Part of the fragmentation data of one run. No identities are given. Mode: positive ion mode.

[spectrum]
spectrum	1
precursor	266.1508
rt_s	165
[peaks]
pk 266.1530 100
pk 256.0844 6
pk 248.1417 12
pk 247.1719 7
pk 247.0562 6
pk 246.9623 7
pk 245.0424 6
pk 238.1562 6
pk 236.1424 8
pk 223.1026 6
pk 222.0989 6
pk 220.1366 8
pk 216.9736 7
pk 208.1181 7
pk 200.0887 9
pk 198.0890 6
pk 195.1099 7
pk 189.1606 6
pk 189.0621 6
pk 186.0909 6
pk 182.0915 7
pk 182.0486 7
pk 178.0772 6
pk 170.9261 6
pk 167.1029 8
pk 166.9809 9
pk 165.0806 6
pk 150.8627 7

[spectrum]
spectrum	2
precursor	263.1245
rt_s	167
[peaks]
pk 254.0846 37
pk 248.1445 100
pk 244.9705 29
pk 244.9331 33
pk 243.0833 33
pk 236.1483 26
pk 228.9220 32
pk 225.1105 31
pk 222.0986 40
pk 222.0037 32
pk 220.1111 27
pk 218.9332 26
pk 215.1215 32
pk 215.0631 33
pk 215.0222 35
pk 201.9875 31
pk 196.1132 27
pk 195.1055 27
pk 194.1016 36
pk 192.1973 31
pk 185.1145 30
pk 185.0549 39
pk 182.0919 62
pk 181.0913 59
pk 180.9490 30
pk 162.9684 25
pk 152.0161 30
pk 111.0471 29

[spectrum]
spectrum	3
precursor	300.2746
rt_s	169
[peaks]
pk 300.2776 100
pk 298.3148 7
pk 291.7652 6
pk 288.0765 6
pk 275.1877 5
pk 273.0491 6
pk 264.2414 5
pk 263.7364 7
pk 262.1458 5
pk 261.9654 7
pk 261.1831 6
pk 259.0901 5
pk 258.9203 6
pk 258.0084 7
pk 257.2417 5
pk 239.2353 5
pk 238.9789 6
pk 235.1667 12
pk 226.9479 5
pk 222.0127 5
pk 204.9630 6
pk 197.9712 5
pk 186.9688 7
pk 184.0816 6
pk 169.0706 9
pk 148.0765 5
pk 141.1408 6
pk 140.1433 6

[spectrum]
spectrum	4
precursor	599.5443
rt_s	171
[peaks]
pk 599.5471 100
pk 597.3105 5
pk 548.2491 5
pk 540.2349 5
pk 533.2537 4
pk 528.2374 5
pk 518.1627 4
pk 505.4964 5
pk 498.1886 6
pk 492.9117 4
pk 490.8812 7
pk 486.5428 4
pk 485.1959 5
pk 483.9341 4
pk 482.8708 4
pk 469.4207 5
pk 461.0152 5
pk 460.4091 7
pk 417.9758 4
pk 414.3540 4
pk 407.1698 5
pk 386.9410 5
pk 348.2933 7
pk 326.8665 4
pk 238.9372 6
pk 221.1421 7
pk 216.9797 4
pk 140.1434 18

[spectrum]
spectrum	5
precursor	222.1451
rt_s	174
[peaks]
pk 222.1448 100
pk 220.0983 6
pk 217.0498 6
pk 210.0896 6
pk 203.1095 7
pk 198.1395 8
pk 195.0613 7
pk 191.0432 6
pk 185.0796 6
pk 183.0840 7
pk 182.9897 7
pk 180.9492 6
pk 177.0747 6
pk 173.0535 6
pk 172.9933 6
pk 168.0268 7
pk 167.0710 6
pk 162.9725 7
pk 152.9724 6
pk 150.0302 7
pk 134.9790 7
pk 134.9420 6
pk 129.0700 7
pk 122.0542 10
pk 111.0137 6
pk 105.0704 16
pk 100.9358 7
pk 75.9035 7

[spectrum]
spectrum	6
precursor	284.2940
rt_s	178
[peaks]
pk 282.1685 7
pk 282.0983 8
pk 263.1150 10
pk 253.0802 9
pk 248.9054 9
pk 241.1356 9
pk 231.1985 9
pk 222.1197 7
pk 220.1131 8
pk 215.2061 8
pk 213.1820 7
pk 206.1371 8
pk 205.1317 100
pk 198.9275 7
pk 191.9935 7
pk 188.0264 8
pk 187.1404 9
pk 182.1211 8
pk 179.1199 7
pk 177.0508 7
pk 171.0485 7
pk 164.1460 7
pk 162.9697 8
pk 155.0373 9
pk 138.0954 9
pk 137.0752 14
pk 131.0835 8
pk 55.9213 11

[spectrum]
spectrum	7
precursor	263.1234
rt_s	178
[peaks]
pk 263.1225 22
pk 246.9687 7
pk 245.1517 6
pk 245.0302 8
pk 233.1191 10
pk 229.1453 8
pk 216.0307 12
pk 212.9525 7
pk 208.1074 12
pk 207.1002 6
pk 205.0117 7
pk 203.1493 7
pk 186.1290 6
pk 185.1642 7
pk 184.1370 7
pk 183.1349 100
pk 180.9855 7
pk 180.9466 8
pk 173.0038 7
pk 154.9779 6
pk 153.0316 8
pk 141.0960 7
pk 138.9880 8
pk 138.0884 7
pk 130.0192 6
pk 121.9752 8
pk 118.9563 7
pk 101.0039 7

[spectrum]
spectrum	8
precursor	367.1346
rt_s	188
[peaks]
pk 367.1368 100
pk 365.1970 12
pk 365.1388 10
pk 356.1597 5
pk 352.0324 6
pk 343.8795 7
pk 336.8624 6
pk 331.1046 5
pk 328.8954 7
pk 325.0564 7
pk 312.0438 6
pk 302.8864 6
pk 294.9240 5
pk 292.0224 6
pk 290.0835 6
pk 267.1257 6
pk 258.1814 7
pk 251.0138 7
pk 250.9444 6
pk 244.0528 5
pk 236.1303 6
pk 221.1153 7
pk 209.1134 10
pk 167.0890 6
pk 162.0186 6
pk 145.1030 6
pk 134.1064 5
pk 113.0614 8

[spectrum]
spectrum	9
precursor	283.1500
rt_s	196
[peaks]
pk 283.1517 70
pk 221.1150 5
pk 205.1102 4
pk 204.1060 21
pk 203.1040 100
pk 100.9992 5

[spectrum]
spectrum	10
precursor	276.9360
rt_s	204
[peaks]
pk 275.1975 32
pk 274.9730 44
pk 267.9881 31
pk 261.2055 52
pk 257.2033 36
pk 252.1387 100
pk 251.1364 36
pk 248.1207 34
pk 245.1180 38
pk 237.1217 44
pk 236.9798 32
pk 236.0657 32
pk 235.1340 31
pk 234.9546 38
pk 231.0948 22
pk 220.9404 35
pk 218.0007 42
pk 214.9902 31
pk 210.0865 71
pk 200.2432 33
pk 187.1538 37
pk 181.0909 35
pk 180.9463 31
pk 180.0754 40
pk 152.0014 55
pk 146.1043 36
pk 135.0575 37

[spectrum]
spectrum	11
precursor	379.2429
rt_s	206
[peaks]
pk 379.2441 100
pk 377.2297 10
pk 377.1944 6
pk 346.1976 7
pk 345.2021 11
pk 338.0215 7
pk 331.2155 8
pk 304.9467 7
pk 292.2197 7
pk 291.1557 7
pk 286.0942 9
pk 275.1597 7
pk 267.0737 7
pk 257.9735 7
pk 249.1034 7
pk 227.9508 7
pk 225.1199 11
pk 219.1062 12
pk 209.0582 7
pk 207.0998 7
pk 198.9921 7
pk 192.1508 6
pk 181.0993 6
pk 179.0640 9
pk 171.0802 7
pk 149.0567 7
pk 135.0716 7
pk 135.0508 7

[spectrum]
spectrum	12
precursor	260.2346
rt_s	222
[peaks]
pk 260.2385 100
pk 258.2764 29
pk 254.9451 7
pk 242.9622 6
pk 236.9768 7
pk 235.2102 7
pk 226.1479 6
pk 223.1647 7
pk 220.9314 5
pk 220.1039 6
pk 218.9214 6
pk 217.0730 6
pk 216.9372 6
pk 211.0655 7
pk 198.9749 6
pk 197.9773 5
pk 196.1048 7
pk 188.9798 6
pk 187.1102 6
pk 184.0264 7
pk 182.0806 6
pk 179.9698 6
pk 175.0909 7
pk 162.9697 10
pk 153.0214 7
pk 146.0922 6
pk 136.0260 7
pk 118.0504 8

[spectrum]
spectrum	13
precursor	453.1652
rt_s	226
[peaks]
pk 453.1657 100
pk 391.8966 4
pk 387.1710 4
pk 372.8778 4
pk 369.2203 5
pk 367.2152 5
pk 354.9804 4
pk 351.1882 5
pk 350.8749 5
pk 317.8642 4
pk 287.1007 4
pk 279.3167 4
pk 271.0659 5
pk 249.9580 6
pk 229.0665 4
pk 220.1717 4
pk 216.0624 6
pk 173.0479 6
pk 152.0774 6

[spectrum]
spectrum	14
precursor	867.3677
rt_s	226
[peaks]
pk 455.1681 13
pk 454.1685 25
pk 453.1670 100
pk 437.1978 5

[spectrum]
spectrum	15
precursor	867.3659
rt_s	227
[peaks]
pk 456.1698 4
pk 455.1653 15
pk 454.1707 30
pk 453.1682 100

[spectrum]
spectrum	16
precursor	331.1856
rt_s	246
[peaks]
pk 331.1855 100
pk 329.1620 7
pk 302.0966 9
pk 295.2654 8
pk 290.1475 8
pk 283.2859 8
pk 279.1705 8
pk 273.8487 9
pk 265.0864 10
pk 255.1772 7
pk 254.9356 7
pk 246.8870 8
pk 233.1531 9
pk 232.1101 7
pk 230.9078 7
pk 220.1659 9
pk 219.1372 7
pk 205.0797 7
pk 197.9740 10
pk 183.1161 9
pk 179.1090 9
pk 163.1070 9
pk 149.0638 8
pk 145.0692 11
pk 137.0937 7
pk 119.0829 8
pk 113.0994 9
pk 111.0450 8

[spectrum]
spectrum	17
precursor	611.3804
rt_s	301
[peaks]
pk 480.2715 18
pk 479.2683 17
pk 384.1744 18
pk 383.1776 10
pk 346.2027 8
pk 345.1957 8
pk 343.1785 71
pk 341.1600 10
pk 333.2084 12
pk 326.1721 36
pk 325.1689 77
pk 308.1591 12
pk 307.1569 70
pk 289.1520 9
pk 261.0998 9
pk 253.0961 8
pk 248.0879 11
pk 247.0860 36
pk 233.0726 9
pk 231.0685 9
pk 230.0769 23
pk 229.0742 100
pk 217.0774 8
pk 211.0633 46
pk 205.0487 8
pk 200.1083 8
pk 193.0512 12
pk 177.1356 9

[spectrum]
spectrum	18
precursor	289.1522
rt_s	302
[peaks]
pk 289.1536 100
pk 279.1703 3
pk 272.2469 3
pk 253.0988 3
pk 251.1988 10
pk 251.1646 3
pk 247.0846 3
pk 244.0056 3
pk 243.0862 3
pk 235.2223 3
pk 233.0892 4
pk 229.0742 4
pk 227.0886 3
pk 215.0922 3
pk 211.0631 6
pk 200.0882 4
pk 195.1371 3
pk 191.0841 4
pk 181.0828 4
pk 173.1155 14
pk 171.0950 3
pk 155.1337 5
pk 155.1056 28
pk 139.1145 6
pk 113.0760 4
pk 111.1163 4
pk 109.1003 8
pk 107.0864 3

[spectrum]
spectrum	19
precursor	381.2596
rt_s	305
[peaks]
pk 381.2581 100
pk 379.2434 25
pk 363.2422 14
pk 355.1750 7
pk 350.6657 9
pk 340.1276 7
pk 321.2330 8
pk 291.1263 9
pk 285.9380 9
pk 265.1701 7
pk 248.1735 7
pk 243.0797 7
pk 237.1736 8
pk 236.1328 8
pk 235.1324 38
pk 223.1286 9
pk 215.0744 7
pk 207.0965 7
pk 195.1330 14
pk 194.0030 7
pk 193.1146 7
pk 187.1017 7
pk 163.1474 9
pk 161.0947 7
pk 151.0750 8
pk 128.0585 8
pk 121.1015 8
pk 105.0274 7

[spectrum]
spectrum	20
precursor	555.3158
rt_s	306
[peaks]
pk 553.4273 4
pk 526.9324 4
pk 509.2153 4
pk 507.1335 4
pk 499.0132 6
pk 428.1058 4
pk 381.1629 4
pk 369.0133 5
pk 341.0202 5
pk 325.1690 4
pk 307.1617 19
pk 305.1271 4
pk 305.0854 4
pk 291.1874 9
pk 290.1565 16
pk 289.1519 100
pk 288.2684 4
pk 287.1644 4
pk 269.2173 4
pk 267.0890 4
pk 249.1119 4
pk 229.1264 5
pk 135.0063 6
pk 107.0503 4

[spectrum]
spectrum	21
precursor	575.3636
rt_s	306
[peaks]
pk 482.9388 7
pk 464.2969 5
pk 383.1745 5
pk 340.0946 5
pk 329.1434 6
pk 325.1409 5
pk 313.1723 5
pk 311.1503 5
pk 310.2075 17
pk 309.2032 47
pk 309.1420 5
pk 307.2260 5
pk 307.1647 18
pk 291.1928 15
pk 291.1507 9
pk 290.1561 23
pk 289.1526 100
pk 289.1104 5
pk 279.0370 5
pk 275.2009 5
pk 268.2548 6
pk 262.1161 5
pk 233.0892 5
pk 229.0692 5
pk 208.1003 5
pk 207.7845 5
pk 207.1004 27
pk 205.0793 5

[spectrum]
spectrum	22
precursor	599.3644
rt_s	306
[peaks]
pk 407.2204 9
pk 337.1879 8
pk 335.1799 85
pk 334.1969 14
pk 334.1271 9
pk 333.2040 73
pk 332.1961 11
pk 331.2193 8
pk 331.1803 14
pk 323.2767 9
pk 315.1926 9
pk 311.2055 15
pk 310.2054 58
pk 309.2025 50
pk 307.1644 11
pk 290.1557 15
pk 289.1518 100
pk 287.1562 25
pk 247.1370 9
pk 246.1678 8
pk 240.2024 8
pk 208.1025 26
pk 207.0997 40
pk 195.1024 10
pk 173.0948 9
pk 148.0543 8
pk 135.0804 8
pk 110.0612 9

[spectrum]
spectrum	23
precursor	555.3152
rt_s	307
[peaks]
pk 537.1391 5
pk 513.4401 4
pk 330.2551 5
pk 307.2331 16
pk 291.2596 8
pk 291.2245 7
pk 290.2197 12
pk 289.2798 4
pk 289.2186 100
pk 233.1416 4
pk 179.1305 4

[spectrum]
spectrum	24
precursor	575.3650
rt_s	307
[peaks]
pk 460.2715 5
pk 406.2043 5
pk 333.2753 5
pk 311.1996 5
pk 310.2746 18
pk 309.2723 58
pk 309.2032 8
pk 308.2324 7
pk 308.2015 6
pk 307.2305 11
pk 292.2540 8
pk 291.2643 12
pk 290.2220 18
pk 289.2176 100
pk 283.2522 5
pk 263.1841 7
pk 263.0528 5
pk 258.8629 5
pk 257.2449 5
pk 251.2179 4
pk 234.1377 6
pk 225.1669 5
pk 224.1734 6
pk 219.2150 4
pk 209.1478 5
pk 208.1454 9
pk 207.1442 37
pk 170.9955 6

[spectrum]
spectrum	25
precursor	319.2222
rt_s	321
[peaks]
pk 319.2249 100
pk 317.3857 7
pk 317.2088 21
pk 316.3192 7
pk 303.2340 6
pk 298.9191 8
pk 290.1002 6
pk 286.1373 6
pk 285.1383 6
pk 275.0821 7
pk 274.1981 7
pk 273.1886 11
pk 257.1619 6
pk 249.0026 6
pk 227.1459 7
pk 221.0973 6
pk 217.0643 6
pk 215.1420 6
pk 211.1438 7
pk 201.0434 6
pk 189.1359 6
pk 185.1329 6
pk 183.1173 6
pk 180.9892 7
pk 165.0191 6
pk 159.1231 7
pk 146.0731 6
pk 135.0807 12

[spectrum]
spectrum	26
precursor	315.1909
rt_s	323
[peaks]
pk 315.1927 100
pk 313.1732 10
pk 312.3321 5
pk 299.1989 7
pk 282.2254 6
pk 279.2607 5
pk 277.1659 5
pk 277.0797 5
pk 269.9109 5
pk 261.1351 6
pk 249.9014 5
pk 244.1989 4
pk 236.0660 5
pk 223.1859 4
pk 222.1256 7
pk 215.1189 5
pk 211.0196 6
pk 209.9858 6
pk 203.1435 5
pk 198.9359 5
pk 198.1647 6
pk 185.1364 10
pk 177.1329 7
pk 171.1162 5
pk 159.1222 5
pk 134.1087 5
pk 122.0609 5
pk 121.0624 5

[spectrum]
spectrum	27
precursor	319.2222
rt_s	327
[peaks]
pk 319.2231 100
pk 317.2068 72
pk 317.1581 4
pk 317.1165 4
pk 312.9647 3
pk 311.7265 4
pk 301.2163 16
pk 285.9449 4
pk 279.9355 4
pk 278.1692 3
pk 277.2182 3
pk 275.2025 6
pk 273.1862 7
pk 254.1160 4
pk 246.9554 4
pk 245.0699 3
pk 242.2848 11
pk 232.1779 6
pk 215.1445 4
pk 203.1402 3
pk 193.1215 10
pk 193.0092 3
pk 148.1149 3
pk 135.9841 3
pk 123.0786 3
pk 119.0862 3
pk 117.0705 3
pk 113.0632 3

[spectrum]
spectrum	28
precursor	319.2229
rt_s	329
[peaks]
pk 319.2241 100
pk 317.2093 24
pk 301.2115 18
pk 275.0620 3
pk 271.2069 3
pk 261.0993 3
pk 251.0322 3
pk 242.2871 7
pk 242.1036 3
pk 240.1565 3
pk 230.1311 3
pk 226.0790 3
pk 203.1092 3
pk 203.0184 3
pk 199.1143 3
pk 195.1422 3
pk 195.0971 3
pk 193.1220 5
pk 186.0390 3
pk 177.0876 3
pk 172.0310 3
pk 161.1328 3
pk 158.9347 4
pk 158.1028 3
pk 133.0641 3
pk 123.0787 4
pk 122.0585 3
pk 97.0662 3

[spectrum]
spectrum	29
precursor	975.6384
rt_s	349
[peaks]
pk 669.4279 27
pk 663.4131 17
pk 646.4077 16
pk 645.4103 26
pk 627.3971 31
pk 563.3193 18
pk 546.3207 33
pk 545.3130 57
pk 421.1751 16
pk 373.1802 17
pk 371.1792 16
pk 369.1944 90
pk 357.1994 38
pk 352.1877 46
pk 351.1815 100
pk 339.1872 22
pk 334.1747 23
pk 333.1728 79
pk 299.1171 15
pk 287.1142 26
pk 285.1063 16
pk 269.1062 44
pk 259.0803 15
pk 257.1008 17
pk 255.0897 17
pk 251.0942 15
pk 241.0733 16
pk 197.0536 17

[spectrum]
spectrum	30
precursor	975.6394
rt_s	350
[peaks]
pk 669.4298 12
pk 664.4229 9
pk 647.4077 9
pk 646.4028 10
pk 645.4008 17
pk 628.4004 9
pk 627.3950 11
pk 563.3323 11
pk 546.3150 15
pk 545.3113 35
pk 505.2827 11
pk 463.2346 10
pk 423.2093 19
pk 383.1748 14
pk 370.1963 10
pk 369.1953 44
pk 357.1992 18
pk 352.1889 22
pk 351.1845 100
pk 333.1743 59
pk 287.1194 11
pk 285.0995 18
pk 269.1063 36
pk 251.0967 35
pk 249.0751 7
pk 241.0750 10
pk 237.0789 9
pk 229.0779 23

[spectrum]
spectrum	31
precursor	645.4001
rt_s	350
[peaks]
pk 351.1833 5
pk 336.2225 21
pk 335.2200 100
pk 318.2119 10
pk 317.2083 25
pk 264.1365 4
pk 248.1321 6
pk 247.1300 50
pk 207.0992 28
pk 195.0971 4

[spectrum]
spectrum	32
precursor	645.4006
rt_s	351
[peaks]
pk 336.2222 22
pk 335.2197 100
pk 333.1754 5
pk 318.2148 7
pk 317.2076 17
pk 247.1300 22
pk 208.1033 7
pk 207.0992 42
pk 175.1072 4

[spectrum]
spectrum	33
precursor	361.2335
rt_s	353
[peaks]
pk 361.2351 100
pk 359.2216 12
pk 343.2152 5
pk 339.1863 4
pk 333.1703 6
pk 323.1810 4
pk 319.0509 4
pk 315.2336 5
pk 309.2027 4
pk 308.1986 5
pk 293.2138 4
pk 284.0304 5
pk 279.1609 4
pk 277.1823 4
pk 274.1520 8
pk 251.1965 4
pk 231.0956 4
pk 230.1285 5
pk 229.0828 4
pk 217.0791 5
pk 213.1267 4
pk 193.0843 6
pk 187.0724 4
pk 173.0964 5
pk 164.1484 4
pk 145.1173 4
pk 105.0705 5
pk 96.0864 4

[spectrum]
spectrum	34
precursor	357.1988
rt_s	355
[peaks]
pk 357.1986 31
pk 355.2799 10
pk 351.1805 5
pk 342.2491 6
pk 339.1867 22
pk 335.1650 6
pk 299.0907 6
pk 278.1436 6
pk 271.1305 21
pk 270.1261 11
pk 263.1582 6
pk 262.1196 8
pk 257.1081 7
pk 247.1313 11
pk 235.0948 8
pk 231.1336 13
pk 230.1254 100
pk 229.1154 7
pk 229.0825 35
pk 229.0091 6
pk 193.0838 11
pk 190.0958 8
pk 189.0873 23
pk 186.0687 5
pk 174.0573 5
pk 164.0793 6
pk 153.0533 5
pk 135.0768 10

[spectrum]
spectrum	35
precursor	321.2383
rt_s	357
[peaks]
pk 321.2397 100
pk 319.2249 28
pk 303.2290 5
pk 302.2166 4
pk 301.2162 12
pk 283.2039 6
pk 265.1906 3
pk 257.1903 4
pk 241.1934 4
pk 224.1716 5
pk 223.1701 16
pk 221.1517 9
pk 220.1395 3
pk 219.1361 8
pk 207.0995 6
pk 205.1220 4
pk 191.1415 3
pk 189.1662 4
pk 187.1083 4
pk 185.1320 3
pk 183.1155 4
pk 173.1302 5
pk 163.1478 4
pk 145.1004 5
pk 139.1147 4
pk 117.0678 4
pk 107.0842 3
pk 93.0695 4

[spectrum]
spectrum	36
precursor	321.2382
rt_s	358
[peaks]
pk 321.2390 100
pk 319.2254 15
pk 304.2312 3
pk 303.2250 5
pk 302.2192 5
pk 301.2142 14
pk 283.2062 5
pk 245.1867 2
pk 235.1714 2
pk 223.1710 14
pk 219.1386 3
pk 217.1206 2
pk 205.1257 4
pk 203.1425 4
pk 199.1123 3
pk 187.1449 3
pk 183.1159 4
pk 181.0989 2
pk 173.1305 3
pk 171.1156 3
pk 163.0737 2
pk 145.1033 2
pk 143.0837 2
pk 141.1260 6
pk 139.1119 2
pk 129.0696 5
pk 119.0861 3
pk 117.0710 3

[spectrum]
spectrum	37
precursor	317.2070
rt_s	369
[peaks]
pk 317.2069 100
pk 315.2217 13
pk 315.1916 10
pk 301.2142 37
pk 294.0327 6
pk 285.2184 6
pk 283.2043 10
pk 276.2546 6
pk 266.1564 6
pk 258.1934 7
pk 257.1873 10
pk 224.9758 6
pk 217.1607 10
pk 201.1462 9
pk 199.1123 12
pk 189.1602 8
pk 177.1710 7
pk 165.1217 8
pk 163.1198 6
pk 161.0971 18
pk 157.1019 6
pk 143.0835 11
pk 139.1108 17
pk 135.1177 8
pk 133.0990 10
pk 121.1016 6
pk 117.0679 7
pk 91.0540 5

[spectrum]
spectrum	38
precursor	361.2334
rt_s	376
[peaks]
pk 361.2336 100
pk 359.2156 12
pk 342.2084 5
pk 341.2072 11
pk 318.2393 6
pk 301.2062 4
pk 300.2381 3
pk 291.2331 3
pk 279.1688 3
pk 275.1510 3
pk 273.1420 3
pk 263.1255 4
pk 245.1089 6
pk 235.1277 7
pk 231.0946 7
pk 227.1786 3
pk 216.1405 3
pk 216.1082 5
pk 215.1397 11
pk 199.1545 3
pk 192.0683 5
pk 191.0679 13
pk 187.0553 3
pk 179.0664 4
pk 174.0968 3
pk 171.1184 5
pk 150.0625 4
pk 119.9958 3

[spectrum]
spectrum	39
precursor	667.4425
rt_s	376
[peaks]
pk 535.3303 14
pk 439.2372 22
pk 399.2456 11
pk 389.2163 11
pk 380.2235 9
pk 375.2451 10
pk 372.2152 17
pk 371.2119 44
pk 369.1977 17
pk 359.2328 11
pk 359.2061 9
pk 353.1975 71
pk 349.2394 14
pk 336.1850 15
pk 335.1896 34
pk 323.1912 13
pk 303.1423 15
pk 276.1165 10
pk 275.1146 59
pk 258.1107 20
pk 257.1053 100
pk 253.1123 9
pk 245.1006 17
pk 243.1017 9
pk 239.0943 67
pk 227.0971 26
pk 189.0891 9
pk 183.0701 9

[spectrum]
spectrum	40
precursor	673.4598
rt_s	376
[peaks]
pk 362.2353 5
pk 361.2340 17
pk 360.2209 25
pk 359.2170 100
pk 358.2428 4
pk 357.1681 4
pk 342.2104 4
pk 341.2057 10
pk 338.2376 5
pk 337.2340 42
pk 245.1102 10
pk 215.1380 8
pk 191.0665 13
pk 173.0560 4
pk 149.0939 5

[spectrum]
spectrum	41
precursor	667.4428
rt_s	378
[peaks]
pk 631.4197 7
pk 536.3349 8
pk 535.3309 23
pk 440.2347 8
pk 439.2376 26
pk 372.2124 14
pk 371.2108 84
pk 359.2136 8
pk 357.1707 7
pk 356.2120 8
pk 354.2060 22
pk 353.1997 100
pk 351.2425 7
pk 336.1923 17
pk 335.1876 48
pk 285.1377 9
pk 276.1161 11
pk 275.1169 45
pk 267.1223 9
pk 258.1097 11
pk 257.1060 77
pk 245.1038 7
pk 241.1099 9
pk 240.0947 12
pk 239.0945 65
pk 227.0933 12
pk 209.0835 7
pk 181.0562 8

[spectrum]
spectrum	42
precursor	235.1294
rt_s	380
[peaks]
pk 235.1297 100
pk 233.2353 7
pk 233.0725 6
pk 231.0895 5
pk 227.0953 6
pk 221.0885 5
pk 214.0458 8
pk 201.9368 6
pk 197.1852 6
pk 197.0231 5
pk 195.1085 5
pk 180.1094 5
pk 180.0800 5
pk 168.9205 5
pk 161.1279 7
pk 158.0429 6
pk 144.0666 7
pk 143.0811 5
pk 142.0147 6
pk 135.1201 6
pk 135.0515 7
pk 134.0556 6
pk 130.0259 8
pk 123.0612 6
pk 121.0974 5
pk 109.1010 5
pk 107.0505 6
pk 93.0708 5

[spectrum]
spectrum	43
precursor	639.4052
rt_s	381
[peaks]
pk 639.4084 100
pk 637.3857 3
pk 636.6954 3
pk 636.4916 3
pk 587.3360 3
pk 553.2944 3
pk 519.3315 3
pk 496.0756 3
pk 475.7066 3
pk 474.3575 3
pk 376.1986 4
pk 371.2147 5
pk 362.0961 3
pk 353.2094 6
pk 323.1830 3
pk 321.1554 3
pk 281.1396 3
pk 270.1005 3
pk 257.1332 3
pk 257.1053 5
pk 243.1222 4
pk 213.1121 4
pk 186.0827 3
pk 177.0560 3
pk 173.0979 4
pk 155.0942 3
pk 136.1214 3
pk 133.0918 3

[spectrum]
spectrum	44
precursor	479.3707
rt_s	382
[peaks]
pk 479.3712 100
pk 464.3722 11
pk 463.3717 26
pk 462.3613 24
pk 461.3639 49
pk 445.3753 7
pk 444.3558 8
pk 443.3513 22
pk 425.3404 11
pk 407.3337 8
pk 349.2748 7
pk 331.2639 24
pk 319.2640 7
pk 307.2662 7
pk 288.2588 7
pk 279.2318 10
pk 275.1161 8
pk 263.2325 7
pk 239.0941 7
pk 199.1293 8
pk 175.1449 8
pk 165.1597 6
pk 161.1324 7
pk 153.1299 10
pk 149.1319 10
pk 143.0806 6
pk 139.1145 6
pk 121.1021 10

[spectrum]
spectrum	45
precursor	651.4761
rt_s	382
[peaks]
pk 338.2381 20
pk 337.2353 100
pk 236.1329 6
pk 235.1303 49

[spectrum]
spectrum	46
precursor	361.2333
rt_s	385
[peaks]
pk 361.2335 100
pk 359.2188 31
pk 342.2054 8
pk 341.2043 31
pk 331.1839 8
pk 315.1875 7
pk 278.1876 8
pk 275.1626 18
pk 274.1602 7
pk 273.1421 24
pk 263.1167 7
pk 261.1542 8
pk 257.1139 12
pk 255.1678 7
pk 245.1128 10
pk 218.0831 13
pk 217.0776 14
pk 203.0686 9
pk 197.1404 8
pk 191.9575 7
pk 188.0759 7
pk 187.0831 8
pk 159.0355 8
pk 151.0338 7
pk 143.0840 8
pk 121.0251 8
pk 116.9954 7
pk 74.8787 9

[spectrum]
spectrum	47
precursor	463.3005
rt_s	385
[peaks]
pk 463.3016 100
pk 460.7752 8
pk 445.2878 6
pk 402.3560 7
pk 395.2138 6
pk 377.1954 6
pk 371.1814 7
pk 368.2308 6
pk 353.2029 13
pk 344.1967 8
pk 343.2704 6
pk 335.2130 6
pk 323.1237 6
pk 307.1826 8
pk 295.6795 5
pk 273.1478 5
pk 247.0873 7
pk 245.1452 5
pk 245.1015 7
pk 239.0956 6
pk 235.1310 6
pk 231.1772 6
pk 203.0470 8
pk 187.1158 6
pk 181.0506 6
pk 177.0878 8
pk 171.0655 7
pk 156.8965 8

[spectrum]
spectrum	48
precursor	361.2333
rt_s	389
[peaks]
pk 361.2339 100
pk 359.2174 24
pk 344.2946 6
pk 344.2205 6
pk 343.2176 9
pk 342.2075 11
pk 341.2050 19
pk 273.1460 7
pk 257.1136 5
pk 235.0908 6
pk 234.1189 8
pk 233.1157 19
pk 229.0779 18
pk 226.9506 7
pk 221.1146 6
pk 217.0795 20
pk 215.1405 17
pk 203.0637 7
pk 193.0855 12
pk 192.1106 6
pk 191.0640 9
pk 188.0806 8
pk 175.1071 6
pk 153.0428 6
pk 152.0417 12
pk 151.0362 70
pk 121.0271 7
pk 95.0852 7

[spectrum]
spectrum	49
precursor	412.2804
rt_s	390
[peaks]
pk 398.2975 9
pk 397.3011 13
pk 395.2765 9
pk 337.2331 100
pk 336.1913 9
pk 335.1928 8
pk 327.2003 8
pk 320.2068 10
pk 297.2785 8
pk 287.1175 9
pk 286.1807 10
pk 286.1302 11
pk 272.9665 9
pk 265.1250 9
pk 261.1088 9
pk 238.0267 8
pk 230.9227 9
pk 226.0699 10
pk 225.0745 8
pk 223.1200 8
pk 200.0938 9
pk 199.0927 8
pk 186.9740 9
pk 185.0890 10
pk 163.1425 8
pk 149.0904 10
pk 134.0277 10
pk 123.1184 9

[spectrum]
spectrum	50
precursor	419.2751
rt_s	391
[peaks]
pk 419.2767 100
pk 403.1808 3
pk 359.2313 4
pk 357.1708 3
pk 355.1950 3
pk 353.2022 4
pk 339.2344 5
pk 338.2430 6
pk 337.2385 4
pk 337.1986 3
pk 333.1682 7
pk 325.2778 3
pk 320.2254 3
pk 317.1414 3
pk 293.1376 5
pk 262.1396 3
pk 257.1111 3
pk 251.0579 3
pk 241.1883 3
pk 232.1165 3
pk 227.1041 3
pk 219.0997 4
pk 211.0698 3
pk 205.0116 3
pk 189.1169 3
pk 179.0640 3
pk 127.0340 2
pk 106.0726 2

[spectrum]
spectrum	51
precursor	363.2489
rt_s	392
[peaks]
pk 363.2520 100
pk 361.7067 1
pk 361.2338 6
pk 344.2242 1
pk 336.2383 1
pk 329.2567 1
pk 280.8998 1
pk 280.0743 1
pk 250.1822 1
pk 247.0771 1
pk 234.1456 2
pk 233.1147 4
pk 230.0925 1
pk 229.0837 1
pk 221.0178 1
pk 220.2078 1
pk 211.1065 1
pk 205.0899 1
pk 194.9642 1
pk 194.0867 3
pk 193.0841 14
pk 181.0538 1
pk 149.0325 1
pk 121.0275 1
pk 110.1118 1
pk 109.0996 1
pk 107.1166 1
pk 107.0857 1

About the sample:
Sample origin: Cyanobacteria
Acquired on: maXis
Preparation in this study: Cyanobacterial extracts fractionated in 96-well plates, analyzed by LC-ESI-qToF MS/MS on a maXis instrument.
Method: LC-ESI-qToF MS/MS, maXis
Dataset: Cyanobacteria
Repository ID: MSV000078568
